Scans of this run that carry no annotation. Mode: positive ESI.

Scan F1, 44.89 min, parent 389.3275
[269.2719, 19] [268.2679, 12] [138.1335, 13] [137.1306, 17] [124.1184, 27] [123.1151, 32] [122.0659, 10] [112.1184, 21] [111.1154, 22] [110.1030, 46]
[109.0997, 68] [107.0753, 10] [106.0717, 59] [105.0685, 74] [98.1032, 30] [97.0999, 49] [96.0876, 75] [95.0843, 100]

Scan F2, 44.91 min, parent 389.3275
[371.3122, 19] [353.2145, 4] [329.2736, 3] [269.2060, 100] [268.2276, 81] [267.2511, 22] [251.2025, 10] [250.2634, 10] [249.2667, 4] [151.1018, 3]
[138.0601, 3] [137.0602, 3] [123.1496, 3] [112.0809, 3] [106.0619, 9] [105.0848, 13] [97.1318, 5] [96.0641, 4]

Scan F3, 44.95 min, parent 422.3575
[414.1570, 22] [406.4666, 9] [405.3479, 83] [404.2976, 100] [394.2716, 12] [387.2715, 19] [381.3815, 9] [377.3628, 14] [372.9559, 11] [366.2834, 11]
[365.1382, 15] [363.2350, 12] [342.3800, 15] [327.3020, 10] [309.2709, 15] [277.2242, 10] [243.0432, 9] [155.0247, 9]

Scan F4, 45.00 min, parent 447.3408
[431.3683, 2] [430.4324, 1] [429.4702, 4] [391.2917, 1] [307.1999, 100] [306.1077, 2] [289.1687, 48] [275.1860, 2] [167.0578, 6] [148.9927, 6]
[139.9870, 3]

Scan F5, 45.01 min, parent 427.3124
[410.3122, 4] [409.2950, 13] [371.3350, 5] [369.3600, 1] [367.0878, 2] [315.2717, 2] [287.3008, 16] [269.1479, 100] [251.3022, 1] [185.0251, 1]
[141.1489, 3] [128.9972, 11] [111.0502, 3]

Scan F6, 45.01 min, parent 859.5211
[812.2759, 5] [601.3156, 4] [599.4904, 11] [577.5008, 17] [576.4717, 5] [343.2552, 9] [338.8914, 4] [313.2685, 21] [287.2325, 8] [285.0202, 22]
[284.0175, 26] [283.0148, 91] [269.2222, 12] [185.0735, 11] [184.0706, 100] [151.9728, 5] [123.0508, 4] [95.0847, 5]

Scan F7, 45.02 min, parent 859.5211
[841.6056, 42] [800.7095, 9] [785.1202, 9] [697.6456, 7] [674.7443, 9] [617.8285, 5] [599.4818, 100] [598.5626, 9] [577.6038, 19] [576.5220, 5]
[575.4491, 6] [343.4207, 5] [285.0034, 11] [283.9966, 11] [282.9631, 42] [269.1929, 6] [266.0405, 6] [184.0937, 8]

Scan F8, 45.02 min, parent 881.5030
[881.4982, 2] [639.4874, 2] [625.2656, 1] [621.4767, 17] [599.4943, 12] [463.2158, 1] [415.2160, 2] [313.2694, 10] [283.0149, 100] [265.0048, 4]
[239.2334, 1] [203.1765, 2] [203.0497, 3] [119.0840, 1] [109.0997, 1] [95.0844, 2]

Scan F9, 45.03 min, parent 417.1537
[417.1530, 100] [361.0914, 22] [305.0295, 10] [279.1105, 9] [228.9991, 85] [223.0485, 18] [215.1398, 15] [210.9888, 4] [189.1611, 5] [165.0288, 7]
[161.1303, 10] [159.0781, 7] [159.0184, 5] [147.1148, 93] [147.0183, 7] [133.0993, 4] [117.0085, 4] [91.0531, 7]

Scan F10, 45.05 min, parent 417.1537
[408.4776, 3] [399.4058, 8] [398.6678, 2] [362.0242, 2] [361.0941, 100] [353.2885, 3] [335.1687, 94] [305.0016, 24] [279.0523, 63] [271.1924, 11]
[228.9665, 17] [223.0234, 16] [215.0826, 22] [193.0222, 3] [187.1348, 3] [165.0774, 3] [159.0684, 5] [147.0806, 3]

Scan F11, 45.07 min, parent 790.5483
[773.7091, 21] [772.5837, 51] [760.7872, 8] [754.4663, 19] [731.6195, 69] [730.6985, 20] [692.6659, 20] [661.8530, 8] [648.3561, 8] [621.4031, 8]
[607.4667, 8] [605.6481, 100] [602.7479, 11] [592.5093, 8] [591.5248, 39] [572.4459, 13] [529.2977, 14] [184.0583, 21]

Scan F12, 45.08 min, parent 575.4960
[575.4955, 100] [265.2486, 14] [247.2391, 7] [237.2179, 14] [219.2073, 10] [163.1458, 9] [149.1303, 16] [139.1099, 6] [137.1305, 14] [135.1149, 32]
[123.1152, 20] [121.0995, 35] [111.1153, 12] [109.0997, 32] [107.0841, 10] [97.1000, 25] [95.0843, 53] [93.0687, 10]

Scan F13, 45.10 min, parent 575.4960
[557.5760, 22] [519.5168, 9] [501.4233, 26] [339.3764, 18] [321.2675, 35] [319.2607, 38] [293.3112, 10] [265.2042, 94] [263.1848, 25] [247.2060, 13]
[239.2588, 25] [237.1881, 100] [219.1321, 26] [163.1090, 12] [149.0473, 17] [137.1347, 14] [135.0243, 23] [121.0798, 11]

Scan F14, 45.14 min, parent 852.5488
[835.5168, 58] [834.6099, 100] [821.2795, 29] [793.6312, 80] [792.6429, 59] [776.1455, 26] [765.6357, 67] [706.6643, 27] [682.4938, 54] [669.4608, 33]
[636.1856, 46] [634.3558, 23] [632.5322, 30] [592.7533, 24] [568.1694, 32] [486.6814, 48] [485.2905, 31] [286.9853, 62]

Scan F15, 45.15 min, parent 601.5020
[315.2748, 36] [314.2725, 68] [313.2683, 45] [133.0994, 49] [131.0834, 25] [123.1151, 30] [121.0995, 29] [120.0872, 38] [119.0839, 66] [117.0687, 26]
[109.0997, 65] [107.0841, 34] [106.0717, 26] [105.0685, 60] [96.0877, 42] [95.0843, 100] [93.0686, 44] [91.0531, 86]

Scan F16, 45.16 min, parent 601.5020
[584.4925, 3] [583.6042, 5] [574.1295, 4] [527.5239, 4] [369.1182, 5] [345.3553, 4] [315.3110, 80] [314.2801, 100] [313.2563, 64] [271.2896, 7]
[270.2180, 10] [269.2289, 6] [260.2599, 2] [239.1992, 3] [204.1782, 3] [203.1038, 4] [200.1503, 4] [157.1136, 3]

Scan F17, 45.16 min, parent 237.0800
[237.0796, 7] [195.0333, 100] [152.9871, 3] [134.9768, 11] [116.9665, 81]

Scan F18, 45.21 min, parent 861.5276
[843.6489, 16] [843.0455, 10] [801.6127, 12] [759.6548, 5] [730.9491, 6] [676.6964, 9] [643.3798, 5] [621.1444, 5] [619.6027, 7] [604.4030, 7]
[601.5888, 100] [600.5690, 36] [599.6483, 30] [556.3200, 6] [523.3828, 6] [505.2838, 7] [425.2721, 6] [314.3909, 8]

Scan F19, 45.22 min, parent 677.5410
[186.0749, 13] [185.0742, 28] [184.0707, 100] [124.9981, 2] [104.1057, 1]

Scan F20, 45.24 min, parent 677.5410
[659.6398, 21] [633.8951, 2] [621.1140, 1] [559.5145, 2] [557.7040, 1] [556.6224, 1] [501.1415, 1] [481.6992, 1] [429.3110, 1] [369.2331, 1]
[324.1544, 1] [186.0508, 15] [184.9890, 37] [184.0668, 100] [166.1652, 1]

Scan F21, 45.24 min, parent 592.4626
[592.4608, 36] [451.4079, 2] [229.1758, 1] [184.0706, 20] [124.9981, 4] [104.1056, 100]

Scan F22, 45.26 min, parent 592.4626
[583.9942, 26] [575.4440, 43] [574.4803, 58] [573.4354, 7] [557.4673, 9] [556.4004, 7] [534.6464, 10] [533.3340, 5] [532.4048, 6] [531.5102, 5]
[515.4457, 5] [505.4060, 7] [493.9235, 5] [452.0872, 6] [451.4254, 100] [399.0640, 5] [364.2774, 24] [184.1932, 8]

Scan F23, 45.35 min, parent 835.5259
[818.4512, 24] [817.4817, 100] [799.8243, 26] [776.4250, 41] [774.9573, 30] [750.4657, 27] [748.7379, 95] [747.7924, 36] [721.3677, 24] [699.6982, 23]
[697.0972, 25] [652.6626, 54] [635.6020, 58] [625.3471, 23] [617.0344, 21] [523.2925, 29] [475.3543, 25] [434.4523, 26]

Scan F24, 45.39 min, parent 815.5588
[798.7296, 51] [797.7550, 100] [783.4673, 31] [757.0116, 37] [756.4066, 34] [755.5461, 80] [730.3135, 33] [726.4705, 26] [654.5590, 44] [648.0123, 23]
[538.4988, 18] [536.2844, 40] [535.3071, 29] [479.1165, 12] [323.9628, 17] [220.1133, 19]

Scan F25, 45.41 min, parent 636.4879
[627.1314, 3] [619.4362, 4] [618.5807, 6] [600.4250, 7] [594.3583, 3] [592.6424, 3] [591.1158, 5] [581.2990, 50] [580.3788, 4] [576.6037, 4]
[563.3561, 8] [480.5316, 3] [462.2499, 3] [337.0784, 3] [309.2013, 3] [224.1424, 3] [183.9706, 100] [177.1403, 4]

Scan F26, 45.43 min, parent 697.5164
[638.4429, 22] [514.4514, 100] [492.4704, 3] [474.4598, 4] [146.9797, 21]

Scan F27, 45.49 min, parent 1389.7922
[1380.3608, 100] [1364.1700, 19] [1353.9949, 30] [1337.7825, 28] [1326.2404, 26] [1305.1733, 20] [1285.1937, 48] [1278.1531, 49] [1261.1295, 51] [1216.3838, 23]
[1168.5901, 21] [1109.2949, 25] [879.5410, 21] [833.8519, 16] [812.7471, 14] [773.0245, 30] [510.2354, 18] [491.0271, 17]

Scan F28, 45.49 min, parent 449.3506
[449.3549, 100] [333.3999, 4] [326.8015, 4] [320.9611, 4] [251.0754, 4] [151.0253, 8] [150.0244, 28] [149.0212, 39] [123.1156, 7] [97.0998, 4]

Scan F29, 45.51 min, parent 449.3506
[432.4007, 18] [431.4030, 47] [393.2225, 13] [391.2676, 4] [389.1880, 10] [309.1259, 83] [308.2231, 100] [307.1997, 23] [291.1678, 73] [290.1311, 66]
[289.0196, 30] [243.0255, 6] [239.0985, 4] [167.0804, 5] [142.0392, 63] [141.0596, 81] [86.1221, 15] [83.1059, 4]

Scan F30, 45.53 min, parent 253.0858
[235.1790, 11] [229.9207, 5] [196.1660, 6] [195.0327, 28] [193.0001, 7] [168.9816, 51] [151.1082, 5] [150.9534, 13] [132.9614, 21] [126.9351, 13]
[123.1151, 8] [116.9665, 73] [113.0581, 5] [109.0999, 11] [108.9251, 100] [98.9829, 5] [98.0950, 5] [95.0843, 13]

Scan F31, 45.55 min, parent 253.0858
[236.1690, 7] [235.1365, 78] [225.1853, 6] [217.1661, 6] [211.0441, 100] [207.1589, 17] [197.1281, 9] [196.1533, 5] [195.0206, 54] [193.0647, 36]
[177.0487, 7] [175.0224, 21] [168.9972, 15] [165.0836, 5] [151.0789, 13] [127.9899, 3] [123.0455, 4] [97.0801, 6]

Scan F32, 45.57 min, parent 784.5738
[776.0464, 5] [767.4662, 14] [766.5723, 100] [728.9791, 7] [726.4265, 5] [725.4886, 61] [699.5973, 44] [686.6366, 6] [643.6258, 8] [639.6210, 6]
[599.6381, 25] [565.4578, 6] [541.2445, 5] [503.1496, 7] [459.7224, 8] [446.1315, 5] [437.2083, 6] [183.9625, 68]

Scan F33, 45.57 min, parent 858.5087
[616.4909, 1] [598.4775, 3] [576.4989, 21] [575.4946, 3] [284.0185, 16] [283.0150, 100] [265.0046, 4] [203.0496, 2] [184.0707, 33] [123.1152, 1]
[109.0997, 1] [95.0843, 2]

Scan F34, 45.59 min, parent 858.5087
[840.8301, 4] [840.0242, 5] [799.6637, 8] [798.8613, 3] [771.6821, 2] [696.4574, 4] [675.6356, 5] [673.4615, 5] [616.5305, 10] [598.4991, 72]
[597.7684, 14] [596.2823, 4] [576.5229, 33] [575.5789, 8] [283.9602, 13] [282.9326, 100] [265.0409, 3] [184.0464, 5]

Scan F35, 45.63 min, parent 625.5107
[625.5088, 70] [339.2844, 72] [203.1764, 21] [145.0990, 25] [135.1148, 26] [133.0993, 38] [131.0837, 45] [123.1151, 24] [121.0995, 39] [119.0839, 58]
[117.0682, 38] [109.0998, 59] [107.0841, 35] [105.0684, 46] [97.0999, 30] [95.0843, 100] [93.0686, 45] [91.0531, 60]

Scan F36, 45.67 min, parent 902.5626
[884.6909, 14] [873.9689, 14] [844.4299, 25] [843.5686, 52] [817.6187, 60] [815.7872, 14] [744.3376, 10] [723.3644, 8] [713.8008, 18] [712.5173, 7]
[706.6724, 16] [697.8293, 12] [670.2699, 9] [642.5428, 11] [639.4539, 21] [544.2769, 7] [309.2740, 12] [286.9141, 100]

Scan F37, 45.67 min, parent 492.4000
[474.4601, 26] [423.0652, 8] [417.1167, 10] [336.9518, 9] [335.8827, 12] [292.7214, 9] [270.2390, 72] [264.2643, 49] [254.2432, 14] [236.2336, 100]
[224.9767, 12] [184.0707, 33] [149.0202, 18] [142.9463, 10] [124.9981, 22] [121.0993, 15] [121.0000, 9] [92.8701, 11]

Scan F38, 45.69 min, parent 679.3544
[621.3283, 4] [519.8453, 2] [394.3448, 2] [386.7771, 2] [352.0094, 2] [347.8585, 2] [187.0781, 8] [186.0751, 31] [185.0740, 32] [184.0705, 100]
[133.0840, 3] [124.9982, 5] [123.1174, 2] [117.8920, 2] [117.1410, 2] [112.8574, 2] [90.0799, 2]

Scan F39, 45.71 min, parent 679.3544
[662.4918, 100] [661.5789, 36] [660.7003, 13] [632.5777, 23] [621.3484, 16] [620.3486, 12] [619.4188, 25] [618.4882, 9] [555.3205, 11] [536.3483, 11]
[499.7344, 11] [492.2765, 10] [443.2173, 10] [423.3223, 24] [197.2379, 13] [186.0712, 9] [185.0425, 22] [184.1029, 53]

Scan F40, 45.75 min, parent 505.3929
[491.1905, 13] [488.2631, 100] [487.3083, 72] [477.4501, 17] [463.0820, 14] [460.3568, 10] [459.3496, 13] [449.3065, 11] [447.2615, 73] [443.4407, 15]
[433.3255, 24] [412.3030, 10] [393.0916, 8] [386.3716, 11] [382.1759, 16] [321.0865, 11] [295.2777, 15] [123.1552, 11]

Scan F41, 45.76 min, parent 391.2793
[379.1982, 19] [373.3013, 34] [345.3550, 7] [333.3610, 20] [331.2696, 11] [321.3508, 13] [288.3549, 13] [279.1016, 100] [261.2296, 29] [247.2719, 7]
[239.2124, 6] [203.1616, 16] [197.2244, 20] [167.0091, 18] [150.1105, 4] [148.9971, 53] [133.1669, 6]

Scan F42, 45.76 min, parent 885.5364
[625.5085, 72] [569.4744, 8] [444.3312, 6] [410.2863, 6] [385.9917, 6] [369.2727, 32] [343.2565, 14] [339.2865, 23] [313.2721, 12] [313.2478, 9]
[287.2318, 10] [283.0141, 17] [273.2420, 6] [269.2230, 14] [218.0015, 6] [209.8445, 6] [185.0744, 14] [184.0705, 100]

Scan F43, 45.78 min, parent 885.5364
[867.5962, 9] [827.5063, 3] [826.8835, 4] [812.0809, 7] [793.5905, 6] [731.7966, 8] [697.4481, 3] [665.5374, 3] [643.6861, 7] [625.5764, 100]
[603.6447, 3] [599.5778, 4] [547.2987, 4] [529.1893, 3] [521.3596, 4] [505.1618, 3] [369.4304, 10] [183.8190, 5]

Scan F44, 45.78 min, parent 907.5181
[907.5175, 1] [665.5015, 2] [647.4913, 16] [625.5097, 12] [441.2314, 2] [339.2845, 7] [283.0149, 100] [265.2494, 1] [265.0046, 4] [203.1764, 1]
[203.0496, 2] [119.0841, 1] [109.0998, 1] [95.0844, 2]

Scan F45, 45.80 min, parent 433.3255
[320.9139, 1] [212.9438, 2] [210.9469, 14] [208.9500, 10] [149.0210, 8] [98.9829, 100]

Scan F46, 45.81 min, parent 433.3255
[416.3354, 7] [415.4039, 5] [388.2570, 2] [323.8438, 4] [322.8731, 74] [321.9747, 7] [320.9135, 100] [318.8979, 11] [317.1967, 1] [307.3054, 2]
[289.2453, 10] [275.2143, 15] [212.9136, 1] [210.9857, 10] [208.8906, 6] [148.9922, 8] [127.1532, 4] [99.1237, 2]

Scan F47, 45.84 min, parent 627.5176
[627.5172, 100] [450.9721, 18] [341.2914, 36] [340.2873, 52] [339.2845, 28] [204.1796, 14] [133.0993, 17] [131.0837, 16] [121.0994, 26] [120.0873, 16]
[119.0837, 30] [109.0997, 31] [105.0684, 21] [97.0999, 19] [96.0876, 21] [95.0843, 53] [93.0686, 17] [91.0529, 26]

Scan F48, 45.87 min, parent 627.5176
[609.4716, 5] [585.2272, 4] [543.6024, 4] [530.6349, 4] [423.3212, 3] [345.2842, 5] [344.2279, 6] [341.2781, 74] [340.2729, 100] [339.2552, 46]
[327.4061, 3] [270.2500, 8] [269.3016, 5] [265.3314, 6] [227.2327, 3] [205.2375, 5] [203.2353, 6] [189.0880, 4]

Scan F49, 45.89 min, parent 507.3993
[499.0506, 6] [490.3552, 24] [489.4348, 100] [471.6518, 5] [461.4234, 10] [455.9715, 7] [450.0540, 7] [449.3161, 19] [448.3745, 19] [447.1416, 16]
[433.3694, 10] [422.0298, 10] [395.2016, 7] [318.1766, 7] [316.2676, 5] [253.1226, 6] [224.9773, 6] [163.1817, 7]

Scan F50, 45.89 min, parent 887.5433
[627.5210, 24] [626.5103, 11] [313.2232, 5] [283.0155, 7] [220.9945, 5] [217.0567, 6] [185.0741, 9] [184.0703, 100] [168.9735, 4] [156.1929, 5]

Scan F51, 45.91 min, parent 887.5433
[878.5905, 6] [870.4839, 15] [869.6963, 24] [827.5265, 17] [801.5234, 6] [783.5896, 6] [757.5848, 10] [753.2404, 6] [743.5442, 5] [700.3627, 6]
[680.0857, 6] [663.6971, 7] [645.5931, 9] [628.5644, 10] [627.6699, 100] [626.5282, 28] [625.7496, 9] [374.1782, 6]

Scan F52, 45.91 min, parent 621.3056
[509.1774, 74] [453.1158, 37] [433.1477, 100] [415.1739, 69] [377.0863, 14] [337.1877, 19] [335.1726, 32] [295.1414, 22] [285.1572, 17] [279.1104, 53]
[271.2016, 72] [239.0794, 16] [229.0954, 26] [225.0640, 45] [223.0484, 37] [215.1396, 32] [159.0780, 14] [147.1147, 15]

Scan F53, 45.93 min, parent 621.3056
[603.4877, 12] [566.3125, 5] [565.2836, 99] [509.2305, 32] [453.1999, 6] [433.1680, 46] [415.2547, 100] [377.1597, 6] [337.1632, 11] [335.2251, 20]
[321.0830, 5] [295.1613, 12] [271.2903, 12] [243.1531, 5] [239.0573, 6] [228.9987, 6] [225.0733, 19] [215.1704, 6]

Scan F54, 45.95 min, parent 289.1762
[271.2135, 100] [261.2966, 23] [257.0870, 7] [254.1942, 7] [247.8106, 6] [231.1930, 8] [230.1416, 7] [229.2026, 13] [227.0078, 13] [220.0191, 9]
[215.2359, 33] [205.1662, 8] [194.0078, 10] [189.0943, 8] [179.0880, 11] [145.0512, 9] [106.1249, 19] [89.0392, 9]

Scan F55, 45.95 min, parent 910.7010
[668.5030, 3] [650.5005, 17] [649.4961, 4] [648.4939, 5] [628.5206, 9] [626.5165, 3] [341.2944, 3] [340.2883, 6] [339.2838, 4] [286.0231, 9]
[285.0191, 51] [284.0183, 43] [283.0147, 100] [267.0095, 2] [265.0054, 4] [184.0705, 18] [109.1016, 3] [91.0533, 3]

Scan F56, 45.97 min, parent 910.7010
[892.6868, 10] [818.6776, 2] [791.6799, 2] [666.7440, 4] [651.3380, 4] [650.5074, 100] [649.6311, 31] [648.5484, 57] [628.7703, 6] [627.7762, 3]
[626.8658, 2] [614.5408, 2] [605.4360, 2] [442.3286, 2] [286.1110, 2] [285.0446, 6] [283.9381, 3] [282.9795, 18]

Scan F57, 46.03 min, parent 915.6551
[907.2042, 4] [900.6407, 7] [897.7648, 9] [879.5692, 12] [861.5220, 4] [858.5331, 3] [857.6489, 7] [856.7159, 8] [855.8751, 4] [842.2444, 3]
[774.5383, 7] [730.7471, 5] [685.6802, 3] [683.8445, 4] [677.7028, 3] [626.4905, 4] [625.7650, 7] [469.3463, 100]

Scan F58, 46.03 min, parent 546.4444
[486.0202, 2] [291.2277, 14] [252.0850, 2] [251.7599, 2] [247.2021, 9] [209.1150, 3] [170.1164, 2] [165.0887, 7] [154.0777, 2] [147.0773, 3]
[133.0841, 19] [121.0627, 9] [120.9300, 2] [100.1108, 100]

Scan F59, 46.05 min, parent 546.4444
[537.9672, 2] [529.3702, 100] [528.4598, 13] [516.6198, 2] [511.0677, 6] [490.3957, 2] [486.4191, 2] [470.4381, 2] [449.7278, 1] [447.3504, 32]
[441.1468, 1] [399.3631, 2] [352.2420, 1] [335.2206, 1] [285.2563, 2]

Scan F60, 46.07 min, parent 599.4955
[599.4937, 100] [367.2801, 7] [313.2691, 93] [287.2326, 5] [269.2219, 6] [239.2333, 9] [203.1762, 18] [147.1149, 7] [133.0990, 13] [123.1149, 8]
[121.0996, 10] [119.0838, 13] [117.0684, 5] [109.0997, 14] [105.0684, 9] [95.0843, 22] [93.0687, 7] [91.0530, 8]

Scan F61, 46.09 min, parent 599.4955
[590.9890, 3] [581.3951, 9] [543.4354, 2] [539.4920, 2] [497.4411, 2] [435.4202, 3] [368.0378, 2] [343.1817, 6] [339.3343, 3] [325.3038, 2]
[313.2334, 100] [269.2125, 15] [203.2364, 2] [185.1158, 2] [177.1456, 2] [175.2195, 2] [171.0388, 4] [169.0184, 2]

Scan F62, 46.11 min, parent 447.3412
[307.1687, 66] [289.1129, 100] [287.7131, 2] [167.0153, 2] [149.0008, 3] [141.0629, 84] [99.0869, 16] [85.0912, 16]

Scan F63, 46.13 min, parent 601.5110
[583.4667, 10] [573.1467, 13] [545.5004, 16] [527.4431, 39] [347.3963, 9] [321.2661, 65] [319.2376, 91] [315.2477, 10] [314.2543, 12] [303.3619, 9]
[265.2090, 100] [263.1656, 91] [247.2011, 16] [245.1750, 12] [163.1376, 23] [161.1039, 11] [149.0409, 16] [135.0845, 18]

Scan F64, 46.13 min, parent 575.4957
[575.4955, 100] [265.2489, 15] [247.2383, 6] [237.2178, 16] [219.2075, 9] [163.1458, 8] [151.1458, 6] [149.1302, 16] [137.1306, 11] [135.1149, 35]
[123.1152, 21] [121.0995, 38] [111.1153, 12] [109.0997, 38] [107.0841, 12] [97.0999, 27] [95.0843, 54] [93.0686, 11]

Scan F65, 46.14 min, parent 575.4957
[557.5458, 22] [501.5339, 35] [339.2860, 48] [321.2788, 45] [319.2848, 18] [313.2248, 44] [293.3351, 14] [265.2312, 100] [263.2717, 13] [247.2104, 29]
[245.2448, 8] [237.1802, 69] [219.1927, 16] [163.1013, 9] [151.0700, 8] [149.0939, 16] [137.1124, 6] [135.0676, 12]

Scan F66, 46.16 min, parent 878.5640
[861.5566, 100] [843.5460, 13] [834.7183, 12] [821.6292, 12] [820.7041, 13] [819.8090, 83] [818.4836, 25] [797.3560, 11] [776.7386, 9] [758.7106, 28]
[717.6306, 19] [691.7874, 10] [689.6862, 10] [679.3756, 11] [673.7832, 11] [622.3702, 15] [613.3583, 10] [286.9899, 42]

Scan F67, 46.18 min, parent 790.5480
[773.6588, 13] [772.5374, 56] [747.3896, 17] [734.4652, 27] [733.3890, 16] [731.4845, 59] [730.7465, 18] [729.2878, 15] [649.6536, 13] [640.3922, 9]
[607.4778, 10] [605.6484, 100] [591.4507, 30] [537.1668, 11] [536.4558, 10] [525.4482, 10] [327.2176, 13] [184.0839, 66]

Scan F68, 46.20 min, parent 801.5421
[788.7991, 8] [785.2867, 6] [784.5869, 52] [783.5342, 98] [781.2791, 6] [742.5089, 17] [741.6727, 18] [728.3921, 17] [712.6194, 5] [703.6096, 6]
[660.6091, 9] [615.7255, 8] [587.5127, 10] [560.1211, 6] [536.2874, 6] [495.1369, 9] [219.1190, 100] [184.0273, 27]

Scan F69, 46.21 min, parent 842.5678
[831.8222, 5] [733.0033, 4] [338.6689, 4] [280.2581, 10] [276.7404, 4] [262.2493, 95] [261.7471, 4] [250.2506, 10] [184.0706, 100]

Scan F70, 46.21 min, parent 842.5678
[824.5718, 33] [786.4967, 11] [783.6912, 9] [728.3540, 7] [680.6526, 79] [662.4935, 51] [622.3932, 22] [576.3279, 5] [544.7526, 5] [518.6063, 100]
[504.4268, 6] [502.4890, 6] [500.5776, 84] [485.2731, 7] [484.4424, 6] [464.3884, 8] [459.0269, 6] [262.2658, 59]

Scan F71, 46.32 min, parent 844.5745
[844.5690, 55] [826.7461, 44] [818.8445, 8] [808.7380, 11] [788.5537, 38] [786.8152, 10] [785.5214, 18] [784.3818, 15] [672.5985, 47] [659.6474, 100]
[658.6654, 9] [569.5485, 8] [518.3746, 10] [505.2487, 12] [502.4699, 10] [488.3362, 8] [460.3880, 8] [184.0238, 10]

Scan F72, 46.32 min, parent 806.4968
[806.4961, 100] [588.3326, 17] [370.1690, 24] [241.1529, 5] [219.1712, 5] [184.0706, 1] [152.0046, 6]

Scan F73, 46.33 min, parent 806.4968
[747.6031, 1] [589.4008, 2] [588.3706, 100] [370.1640, 50] [241.1130, 7]

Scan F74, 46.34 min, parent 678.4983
[671.2718, 3] [662.6687, 5] [661.5842, 11] [660.5950, 5] [652.3652, 3] [620.6537, 3] [594.2895, 4] [590.1792, 4] [581.5172, 3] [553.3112, 3]
[528.6924, 2] [505.4511, 8] [493.5235, 3] [479.4494, 2] [460.1775, 3] [435.3802, 3] [185.0602, 5] [184.1218, 100]

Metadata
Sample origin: Homo sapiens
Acquired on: LTQ Orbitrap Velos
Method: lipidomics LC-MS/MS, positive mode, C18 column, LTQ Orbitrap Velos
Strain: Calu-3
Time: 0 h
Material: cultured lung cells, lipid extract
Extract: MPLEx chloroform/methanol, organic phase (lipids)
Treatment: mock infection
Project: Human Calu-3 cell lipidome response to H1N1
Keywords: omics, lipidomics, H7N9
